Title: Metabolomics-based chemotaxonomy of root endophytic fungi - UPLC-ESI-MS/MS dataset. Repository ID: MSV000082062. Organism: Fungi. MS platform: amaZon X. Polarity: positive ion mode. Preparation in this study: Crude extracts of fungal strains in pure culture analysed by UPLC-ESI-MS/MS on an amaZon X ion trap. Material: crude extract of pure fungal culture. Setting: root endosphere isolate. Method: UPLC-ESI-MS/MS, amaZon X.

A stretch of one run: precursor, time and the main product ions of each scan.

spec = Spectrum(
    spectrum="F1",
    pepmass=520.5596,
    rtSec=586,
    mz=[184.0656,231.1134,273.1704,291.0949,313.1332,318.1115,368.0822,393.1644,407.1274,408.1929,412.1780,415.0867,447.1873,458.9952,459.1622,461.3248,464.1792,473.1612,475.1760,476.0852,477.2161,478.1433,486.2309,501.2710,502.2169,502.4561,503.1881,504.2566],
    intensity=[1565,836,2423,949,2895,955,1003,808,3142,898,1218,804,1146,1323,979,954,6786,827,1456,1352,9604,3786,1007,4213,8549,1881,9999,5986]
)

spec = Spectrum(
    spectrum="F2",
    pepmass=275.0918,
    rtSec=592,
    mz=[135.1147,159.0431,175.0753,177.0965,178.0494,189.1279,201.0262,229.1479,233.1635,247.1234,257.1249,258.1156],
    intensity=[783,915,913,9999,787,660,504,465,1180,2441,7738,1344]
)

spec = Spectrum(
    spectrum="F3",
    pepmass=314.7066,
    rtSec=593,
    mz=[111.1473,202.7981,231.9846,232.9892,234.0262,235.0525,268.2549,269.1607,271.2715,272.3353,273.1780,278.9904,295.2094,298.1157,312.9593],
    intensity=[506,493,2363,578,9999,859,1963,2274,762,410,1498,457,1727,1727,424]
)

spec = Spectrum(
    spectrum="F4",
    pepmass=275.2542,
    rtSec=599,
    mz=[135.1051,175.0794,177.0694,178.0644,189.0548,203.0282,215.1028,221.0700,229.0999,233.1409,247.1492,248.1396,257.1119,258.0823],
    intensity=[429,754,9999,803,947,549,489,513,535,458,2055,472,8100,1029]
)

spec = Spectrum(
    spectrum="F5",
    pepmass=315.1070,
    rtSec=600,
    mz=[125.0528,148.8647,167.1155,175.1156,196.2092,202.2091,232.0930,232.9405,233.9687,235.0217,271.0336,273.0745,277.1779,279.0728,279.3094,280.1832,283.2720,287.1776,294.0218,296.2258,297.0784,298.1554,301.2093,305.0219,312.0748],
    intensity=[1136,1352,1554,1423,1184,1384,2949,2763,1634,1623,9193,3220,2279,2082,2185,4372,4394,1060,1500,7231,9999,3689,4240,2785,2793]
)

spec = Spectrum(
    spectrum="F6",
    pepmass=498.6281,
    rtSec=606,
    mz=[236.1378,480.3398,481.3043,482.3022],
    intensity=[1073,9999,3850,698]
)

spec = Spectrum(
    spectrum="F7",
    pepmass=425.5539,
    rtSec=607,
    mz=[199.0614,223.1316,227.1684,231.1201,237.1441,261.1186,265.1595,269.1326,271.1769,281.1465,283.1768,285.1924,301.1279,309.1579,311.1594,313.1485,319.2105,323.1354,337.1910,355.1898,377.2461,379.2430,380.2561,389.2815,395.2440,397.3116,407.2511,408.2453],
    intensity=[459,662,440,567,457,448,701,684,603,779,2143,477,862,636,518,464,743,1071,1527,855,1267,2477,827,1669,892,795,9999,1671]
)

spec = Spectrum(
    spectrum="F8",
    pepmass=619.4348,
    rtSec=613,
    mz=[313.0976,329.1062,381.1443,450.2862,513.2404,531.2560,532.3388,533.2614,539.2257,557.2278,558.2401,559.2192,575.2319,576.1721,577.2609,583.1589,600.2343,601.1808,602.1787,603.2047],
    intensity=[500,439,865,527,727,4240,1046,503,493,3540,1887,403,9999,3283,929,1167,929,7675,2859,976]
)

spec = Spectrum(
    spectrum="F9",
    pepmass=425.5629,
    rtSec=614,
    mz=[151.1029,193.1291,235.1640,247.2828,277.1057,277.9665,281.2043,283.1260,301.1672,319.3333,337.1614,339.8613,340.2319,346.0703,355.2837,367.9350,377.1855,379.2997,380.2557,381.2251,383.1429,389.2408,390.3917,395.2264,406.2292,407.2160,408.2535,409.2219],
    intensity=[1454,928,1282,2010,7416,1199,1019,1957,1092,1182,1557,2719,1074,975,1560,3261,1725,1272,1087,968,3974,1095,1055,1817,1057,9999,3044,2055]
)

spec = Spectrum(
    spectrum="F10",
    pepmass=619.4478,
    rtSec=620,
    mz=[313.1456,329.1497,381.1750,495.2525,513.2369,531.2758,532.3018,539.2863,557.2255,558.2469,575.2245,576.2339,577.2197,583.2051,600.2443,601.1814,602.1870,603.2076],
    intensity=[1832,572,859,467,501,4370,1505,514,4599,1345,9999,3349,726,913,825,8744,3088,974]
)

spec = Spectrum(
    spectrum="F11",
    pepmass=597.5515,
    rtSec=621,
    mz=[343.1868,517.2062,518.2683,533.2681,534.2528,535.2523,536.2786,543.2427,544.2448,551.2668,552.1913,561.1794,562.1903,578.1281,579.1790,579.5690,580.1350,580.4324,580.6998,581.3261],
    intensity=[410,790,701,1556,954,3820,1474,1084,623,5136,3110,9999,4458,565,9428,2973,3049,762,468,476]
)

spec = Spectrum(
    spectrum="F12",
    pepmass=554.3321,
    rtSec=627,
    mz=[246.1523,300.2186,301.2767,318.1908,319.2484,490.2220,517.2021,518.2716,519.2693,535.2571,536.2468,536.7218,537.2197],
    intensity=[1422,2003,510,5991,1080,418,903,6816,1925,4487,9999,1007,4069]
)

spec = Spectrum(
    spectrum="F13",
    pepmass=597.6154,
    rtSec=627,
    mz=[517.2252,518.2895,533.2913,534.2764,534.8643,535.1840,536.2120,543.1382,544.1883,551.2156,552.2173,560.1692,561.1966,561.6800,562.2126,563.1212,578.2416,579.1647,579.5519,579.8740,580.1982,580.6309,581.0577],
    intensity=[822,648,687,746,655,2732,990,773,688,4763,2374,418,7875,638,3247,464,1133,9999,1788,1334,3808,787,911]
)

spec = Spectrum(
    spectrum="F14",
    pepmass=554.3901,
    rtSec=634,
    mz=[234.1500,246.1754,300.2340,301.2192,317.1550,318.2189,319.2423,507.1946,517.1411,518.2716,519.2812,520.2192,535.2272,536.2114,536.3705,536.7867,537.2104],
    intensity=[881,1443,3164,887,987,9999,2063,589,843,9169,4023,758,4040,6425,929,656,3296]
)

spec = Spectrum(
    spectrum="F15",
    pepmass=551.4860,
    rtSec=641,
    mz=[243.1409,259.0957,271.1624,287.1360,311.1638,315.1859,331.1245,341.1410,399.1971,425.2040,426.1805,461.2772,462.2354,463.3185,465.2230,466.1800,487.2007,488.1928,505.2139,506.1946,507.1920,515.1805,516.2577,531.1701,532.2120,533.1609,534.1758,535.2327],
    intensity=[539,541,940,2496,937,969,543,574,608,4091,922,3120,1974,684,6030,2087,1526,1549,7031,3459,826,1269,564,2712,3237,9999,3508,1113]
)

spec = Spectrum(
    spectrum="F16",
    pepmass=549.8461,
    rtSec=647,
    mz=[259.0816,271.0583,311.1037,313.1818,325.1469,425.1077,461.2171,462.2832,465.2343,487.2133,488.2365,505.2042,506.2289,507.2013,513.2442,515.1895,530.1414,531.2094,531.9072,532.2980,533.1685],
    intensity=[500,620,1092,461,436,1012,6982,1936,1125,2556,1064,9999,3127,901,545,4333,817,3820,406,1301,8959]
)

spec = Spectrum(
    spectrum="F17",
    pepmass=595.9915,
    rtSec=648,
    mz=[233.1104,273.1490,291.0777,307.1648,343.1889,451.1263,489.2262,505.1660,507.0968,509.2827,517.2073,533.1918,535.2119,541.2146,542.1520,543.2608,550.1899,551.1774,559.2131,559.9230,560.1790,561.1812,577.2039,577.6985,578.0870,578.3113,578.5114,579.1719],
    intensity=[735,578,754,1621,809,498,492,1534,822,524,931,2223,861,524,504,1432,870,3571,5712,468,1892,9999,7895,703,2215,1555,679,8969]
)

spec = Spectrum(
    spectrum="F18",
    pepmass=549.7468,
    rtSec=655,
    mz=[261.1182,315.1893,339.2053,355.0873,362.2074,385.2050,393.0978,399.1043,425.0574,445.2529,461.2719,462.2681,463.1948,487.2193,488.1184,488.2749,489.2553,503.0761,505.2230,506.1707,507.3143,513.1721,515.1809,530.1779,531.2198,532.1594,533.1814,534.0126],
    intensity=[601,615,520,582,652,554,584,539,522,519,6972,3029,717,2198,1040,517,1369,543,9486,4357,911,1792,7074,1396,7582,4953,9999,680]
)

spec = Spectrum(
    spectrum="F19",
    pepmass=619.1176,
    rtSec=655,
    mz=[246.1503,283.1666,329.0829,349.2079,365.1341,379.1690,381.1536,511.3095,529.3260,530.2422,531.2605,555.2662,556.2751,557.2109,558.2234,560.2594,561.2753,573.1939,574.1802,575.1901,576.1973,577.2261,583.2057,584.2007,599.1907,600.1630,601.1674,602.1555],
    intensity=[1180,1003,1289,1078,2385,1170,940,989,2324,1357,2519,3928,1670,5561,1575,3711,1232,6010,2029,9276,3901,1308,2132,956,7226,3195,9999,4829]
)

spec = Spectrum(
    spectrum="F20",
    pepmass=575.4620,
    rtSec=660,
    mz=[241.1060,285.0831,313.0994,314.1413,321.1486,337.1591,355.2405,356.2085,405.2077,467.2067,468.1847,487.2633,488.2466,489.2074,503.1879,513.2104,514.2614,529.2273,531.2177,532.2117,533.2039,539.1526,547.2408,557.1829,558.1749,559.2393],
    intensity=[983,1948,2143,607,1225,792,1800,439,441,1213,448,4416,1128,414,630,2822,778,1131,9999,3523,650,583,654,4108,1539,646]
)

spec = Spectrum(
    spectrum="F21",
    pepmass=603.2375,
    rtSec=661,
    mz=[313.1261,339.1319,365.2525,367.1819,368.2516,383.1950,451.0492,475.2230,495.1645,515.2739,516.2674,519.1970,541.2733,542.2957,557.2589,558.2841,559.2184,560.2324,561.2386,573.1952,575.2601,576.2008,577.2373,583.1776,584.2819,585.1995,586.2231,587.2607],
    intensity=[1918,1444,676,4375,617,674,659,570,873,4272,1297,776,1827,703,1072,662,9999,3747,779,640,2213,950,573,746,2898,9101,2983,1236]
)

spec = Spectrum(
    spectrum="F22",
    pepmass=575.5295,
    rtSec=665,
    mz=[240.0282,241.0904,285.0858,313.1404,321.1140,322.0935,337.1688,485.2323,487.2638,488.2733,513.2048,514.1788,530.2324,531.1970,532.1988,533.2649,539.1682,556.1438,557.1917,558.2114,559.1482],
    intensity=[564,942,1518,2004,1507,457,1027,428,5253,1672,2856,746,637,9999,3164,589,652,401,3554,1460,947]
)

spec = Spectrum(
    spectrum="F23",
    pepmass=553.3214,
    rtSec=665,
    mz=[203.0580,245.1019,263.1064,507.2516,517.2216,518.2430,533.2563,534.3362,535.1775,535.6573,536.1183],
    intensity=[556,843,1510,594,2281,913,1102,681,9999,882,2798]
)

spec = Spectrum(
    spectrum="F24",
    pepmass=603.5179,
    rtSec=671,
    mz=[313.1447,339.2247,365.1893,367.1469,383.2124,384.2191,451.1671,495.1181,515.2889,516.2599,531.3157,541.2877,559.2415,560.2294,561.2222,575.2196,576.2697,585.1840,586.2098],
    intensity=[1794,778,441,1344,2678,736,913,1025,2112,455,467,1158,9999,3962,713,1824,406,5932,2044]
)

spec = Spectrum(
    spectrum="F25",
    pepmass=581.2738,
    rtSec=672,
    mz=[202.9993,273.1485,291.1378,327.2045,335.1290,343.2230,344.1782,345.1862,346.1657,369.1606,387.2439,427.1923,455.1500,473.1599,501.2740,517.2401,518.2260,519.1815,535.2683,536.2875,537.2448,545.2239,546.1778,561.2938,562.2794,562.7854,563.1956,564.1734],
    intensity=[489,2390,864,1437,468,1618,522,4563,869,866,461,502,1202,472,671,1910,735,542,2247,1106,549,4284,1095,635,769,976,9999,3183]
)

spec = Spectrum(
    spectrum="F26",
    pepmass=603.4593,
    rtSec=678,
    mz=[313.1375,339.2506,365.2181,367.1992,383.2675,384.2407,407.2129,451.2019,495.1190,514.2194,515.2773,516.2837,531.2626,541.2987,557.2701,558.2509,559.2351,560.2475,561.2254,575.2001,576.2656,584.2520,585.1556,586.1915],
    intensity=[1448,746,854,1252,1545,663,431,883,822,453,2446,1095,763,1278,444,745,9999,3327,697,1511,660,416,7055,2737]
)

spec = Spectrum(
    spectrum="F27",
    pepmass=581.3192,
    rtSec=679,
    mz=[203.1255,273.1494,291.1235,327.1930,343.1765,344.2792,345.1983,346.2039,369.1934,411.2342,455.1418,517.2178,518.2228,520.1947,534.2544,535.2126,536.2630,537.2295,538.2432,544.2511,545.1656,545.3120,546.2023,561.2910,562.2501,563.1821,563.8153,564.1714],
    intensity=[492,2248,946,821,1551,804,3911,943,1034,614,983,2110,790,415,799,1857,3178,1863,489,609,3313,464,1671,518,2391,9999,649,2481]
)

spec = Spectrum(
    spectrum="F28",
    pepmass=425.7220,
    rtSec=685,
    mz=[313.1123,314.1260,315.1308],
    intensity=[8637,1888,9999]
)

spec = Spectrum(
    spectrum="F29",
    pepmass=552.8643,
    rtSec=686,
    mz=[245.0984,263.0894,299.1762,317.1990,507.2224,508.1066,515.1647,517.1865,518.2117,533.2660,534.1870,535.1843,536.1502],
    intensity=[662,801,438,487,1359,418,422,2773,1307,4157,1975,9999,3193]
)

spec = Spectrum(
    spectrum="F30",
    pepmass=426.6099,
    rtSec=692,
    mz=[313.1537,314.1450,315.1068,316.0694],
    intensity=[6913,1394,9999,1429]
)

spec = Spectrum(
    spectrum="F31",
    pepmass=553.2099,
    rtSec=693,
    mz=[245.1030,263.1392,341.1081,489.2712,491.2927,507.2452,517.1692,518.2097,534.2119,534.7726,535.2175,535.6757,536.0768],
    intensity=[616,539,407,420,442,715,2632,1410,1891,460,9999,620,2466]
)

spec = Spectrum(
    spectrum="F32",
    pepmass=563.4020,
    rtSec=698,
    mz=[273.0823,327.1999,349.3008,369.1766,473.3473,475.2310,501.2839,502.2748,517.2231,518.2587,527.2560,528.2744,535.2120,536.2742,545.1924,546.1655,547.1122],
    intensity=[582,647,506,602,456,566,1064,478,1149,701,1588,550,1222,528,9999,3725,505]
)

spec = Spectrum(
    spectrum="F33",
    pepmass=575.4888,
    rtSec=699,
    mz=[241.0639,269.1751,285.0896,313.1065,321.1733,337.1916,487.2377,488.2864,489.2975,513.2392,514.1681,515.2489,529.2346,530.2402,531.2275,532.2141,533.2529,557.1731,558.1769,559.1895],
    intensity=[652,422,1039,1626,920,693,4995,1340,669,3278,754,601,832,516,9999,3747,2093,3889,1042,743]
)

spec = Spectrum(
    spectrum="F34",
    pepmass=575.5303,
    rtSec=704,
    mz=[241.0944,285.1162,313.1179,321.1398,337.1780,365.2094,487.2525,488.2406,489.2303,513.2336,514.2534,515.2916,531.2094,532.2373,533.2394,557.2150,558.2260,559.1475],
    intensity=[434,957,1420,991,516,469,4231,1089,669,2120,917,581,9999,3344,2023,2925,1467,468]
)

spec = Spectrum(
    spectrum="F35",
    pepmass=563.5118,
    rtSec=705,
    mz=[343.2406,501.2513,502.2907,517.2367,518.2424,527.1942,535.2449,536.2021,545.2135,546.1654,547.2027],
    intensity=[436,1407,679,1120,567,969,4411,1710,9999,3703,491]
)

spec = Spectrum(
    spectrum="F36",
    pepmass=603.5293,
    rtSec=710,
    mz=[269.1318,313.1303,314.1386,349.1452,350.1364,365.1990,515.2322,516.3262,541.2350,542.2627,559.2236,560.2297,561.2504,585.1750,586.2057,587.2428],
    intensity=[1056,4111,800,968,429,449,3418,1134,1538,567,9999,3774,474,1472,967,478]
)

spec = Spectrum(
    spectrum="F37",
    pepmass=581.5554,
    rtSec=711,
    mz=[177.0847,203.0613,273.1259,274.1572,291.1753,291.9818,327.1446,535.1809,536.1693,545.2126,546.2113,563.1654,563.5388,563.7713,564.1992,564.6745],
    intensity=[441,682,2688,445,2558,467,641,1213,568,3794,1584,9999,1007,680,3288,486]
)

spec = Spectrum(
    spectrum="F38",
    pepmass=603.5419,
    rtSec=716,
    mz=[269.1346,313.1220,314.1094,349.1694,365.1930,515.2820,516.2825,541.2546,542.2947,559.2489,560.2363,561.2274,585.1813,586.1818],
    intensity=[913,2817,515,1057,799,4314,1904,1645,571,9999,3667,878,2673,935]
)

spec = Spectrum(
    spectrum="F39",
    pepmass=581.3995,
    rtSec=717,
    mz=[203.0374,273.1044,291.1205,291.9727,327.1876,527.2170,535.2661,536.1926,545.2426,546.2098,562.7559,563.1888,563.6504,564.1365],
    intensity=[762,2290,2274,526,588,761,1473,795,5063,2431,694,9999,1720,3261]
)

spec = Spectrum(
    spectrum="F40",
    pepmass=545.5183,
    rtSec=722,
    mz=[191.1266,259.1504,273.0999,313.1961,325.1844,327.1818,328.1586,341.2159,342.2053,343.1645,369.1720,370.2279,437.2059,443.2122,445.1825,446.2826,461.2013,475.2050,499.2552,500.2772,501.2647,502.3004,503.2611,516.8403,517.2097,518.2083,527.2285,528.1954],
    intensity=[912,735,865,682,677,2010,584,861,726,1025,4470,840,1359,1020,1355,734,619,579,2418,720,3764,1062,789,642,9228,3122,9999,3798]
)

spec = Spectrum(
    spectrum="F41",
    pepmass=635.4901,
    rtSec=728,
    mz=[269.1483,313.1450,314.1646,461.2737,462.2898,487.2350,505.1907,506.2112,515.2759,516.2959,519.2035,531.2026,537.1849,541.2462,547.3069,549.1961,550.1863,559.2158,560.1897,573.2155,591.2404,592.2622,593.2191,603.1937,604.2393,617.2014,618.1747,619.2173],
    intensity=[778,2505,601,970,638,1644,3845,1025,2510,1058,640,865,858,849,1874,5844,2180,5078,2052,790,9999,4113,1758,2907,1119,3745,1083,635]
)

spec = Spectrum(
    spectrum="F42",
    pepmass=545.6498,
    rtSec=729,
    mz=[191.1349,271.0823,273.1751,327.1742,341.1549,342.1422,343.2176,369.2149,370.2242,371.1503,393.1805,419.1904,423.2359,437.1392,443.2158,445.1753,446.2979,463.1862,465.1967,499.2643,501.2132,502.2580,503.3202,517.2150,518.2419,527.2112,528.2445,529.1941],
    intensity=[777,1338,658,1218,1313,580,1099,3303,882,1005,1245,737,702,1479,1423,1424,767,679,633,816,2741,1031,994,9999,4277,9237,2885,644]
)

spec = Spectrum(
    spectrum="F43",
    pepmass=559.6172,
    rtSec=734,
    mz=[269.0926,313.1280,323.1487,365.2171,515.2673,516.2454,517.2563,541.2086,542.1823],
    intensity=[625,1041,588,1401,9999,3396,795,3340,1001]
)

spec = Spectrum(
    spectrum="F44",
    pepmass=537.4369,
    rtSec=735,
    mz=[177.0541,247.1508,248.1501,343.2489,491.2913,501.2516,519.2625,520.2125,521.1504],
    intensity=[622,3591,545,564,400,1110,9999,3071,436]
)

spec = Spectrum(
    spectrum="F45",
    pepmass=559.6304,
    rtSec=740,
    mz=[269.1239,313.1318,323.1209,365.2242,515.2855,516.2559,517.2305,541.2273,542.2309],
    intensity=[682,622,623,1235,9999,3300,503,3430,1014]
)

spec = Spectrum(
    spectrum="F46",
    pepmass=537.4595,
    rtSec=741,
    mz=[177.1063,247.1389,248.1246,301.1975,343.2538,501.2008,519.2244,520.2341,521.1635],
    intensity=[688,3549,481,405,995,857,9999,3242,668]
)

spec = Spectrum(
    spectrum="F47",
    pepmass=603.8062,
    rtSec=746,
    mz=[269.1246,313.1183,314.1338,349.1380,365.1764,515.3035,516.2495,517.2874,541.2586,542.2351,543.2568,559.2478,560.2509,561.2560,567.2571,585.1571,586.2268,587.1322],
    intensity=[1211,3029,481,1177,767,4199,1317,1516,2291,671,727,9999,3374,4184,408,2044,954,804]
)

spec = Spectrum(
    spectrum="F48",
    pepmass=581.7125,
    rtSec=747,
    mz=[203.0459,273.1447,291.1444,291.7048,292.1741,327.2126,535.2927,536.2568,537.2487,545.2172,546.1921,547.2202,563.2009,564.1387,564.7144,564.9944],
    intensity=[555,1682,2049,533,671,507,1378,867,5297,3156,2722,434,9999,2656,405,576]
)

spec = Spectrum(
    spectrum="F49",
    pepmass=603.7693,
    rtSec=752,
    mz=[269.1663,313.1097,349.1393,365.2099,367.1768,515.3002,516.2916,517.2742,518.3271,541.2704,542.2444,543.2424,544.2747,559.2513,560.2628,561.2571,562.2706,569.2243,585.1744,586.2207,587.1804],
    intensity=[1210,2075,1067,662,626,3825,1285,3225,408,2037,550,2412,414,9999,3230,8344,1262,492,1639,691,2697]
)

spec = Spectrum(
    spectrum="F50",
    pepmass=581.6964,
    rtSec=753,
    mz=[273.1548,291.1321,291.7704,535.2467,536.3101,537.2196,544.9116,545.2460,546.1818,547.2200,562.7784,563.2025,564.1583,565.1983],
    intensity=[1293,1527,401,560,590,9999,472,2624,1717,4191,630,6332,1974,1493]
)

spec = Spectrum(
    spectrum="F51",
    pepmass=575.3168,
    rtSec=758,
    mz=[269.0852,285.1481,286.2170,313.1171,314.1948,355.1733,356.2510,365.2159,379.1579,423.1994,431.1732,449.1735,459.2246,467.2011,503.2990,513.3174,514.2277,529.1808,530.2638,531.2337,532.2374,533.3164,547.2201,548.2313,556.2626,557.2238,558.2277,559.1909],
    intensity=[910,4421,1460,9999,1321,2688,888,2878,1512,1319,769,878,939,1914,1473,1780,1116,1538,1463,5458,2663,1410,5561,1238,918,6118,3952,1155]
)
